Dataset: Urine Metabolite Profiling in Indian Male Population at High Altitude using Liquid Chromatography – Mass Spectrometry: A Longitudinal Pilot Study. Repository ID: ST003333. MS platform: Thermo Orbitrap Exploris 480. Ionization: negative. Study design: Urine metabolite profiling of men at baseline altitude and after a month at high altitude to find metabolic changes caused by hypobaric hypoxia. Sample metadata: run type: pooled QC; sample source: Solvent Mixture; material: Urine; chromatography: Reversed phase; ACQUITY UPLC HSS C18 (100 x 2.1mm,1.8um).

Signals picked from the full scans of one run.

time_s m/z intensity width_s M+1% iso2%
440 255.1228 5.5e6 10 - -
440 531.2791 5.3e6 7 - -
440 709.2686 4.9e6 8 - -
440 755.3105 4.9e6 7 - -
440 332.1420 4.9e6 10 - -
440 777.3520 4.9e6 5 - -
440 373.2580 3.8e6 8 - -
440 282.9907 3.3e6 21 - -
440 729.2947 3.1e6 6 - -
440 661.3053 2.9e6 8 - -
440 547.1802 2.3e6 4 - -
441 253.1071 1.8e7 4 - -
441 355.1383 1.2e7 5 - -
441 423.1644 1.2e7 5 - -
441 348.1471 1.1e7 5 - -
441 363.1645 8.8e6 5 - -
441 661.2693 7.8e6 4 - -
441 487.2165 6.8e6 6 - -
441 345.2267 4.8e6 4 - -
441 489.1779 4.6e6 4 - -
441 375.0739 4.6e6 6 - -
441 159.1020 3.9e6 4 - -
441 801.3520 3.2e6 10 - -
441 809.3941 3.1e6 5 - -
441 765.2956 2.9e6 4 - -
441 839.3677 2.7e6 12 - -
441 747.3779 2.5e6 13 - -
441 869.3777 2.5e6 6 - -
441 291.0356 2.4e6 4 - -
442 193.0346 1.8e7 6 - -
442 405.2476 1.7e7 6 17 -
442 417.1749 1.3e7 18 22 -
442 663.2846 1.3e7 4 - -
442 319.1750 9.2e6 11 - -
442 751.3155 7.8e6 7 39 -
442 825.3520 7.4e6 6 - -
442 596.2725 6.2e6 6 - -
442 251.0914 5.5e6 4 - -
442 437.1799 4.8e6 11 - -
442 383.2059 4.5e6 13 - -
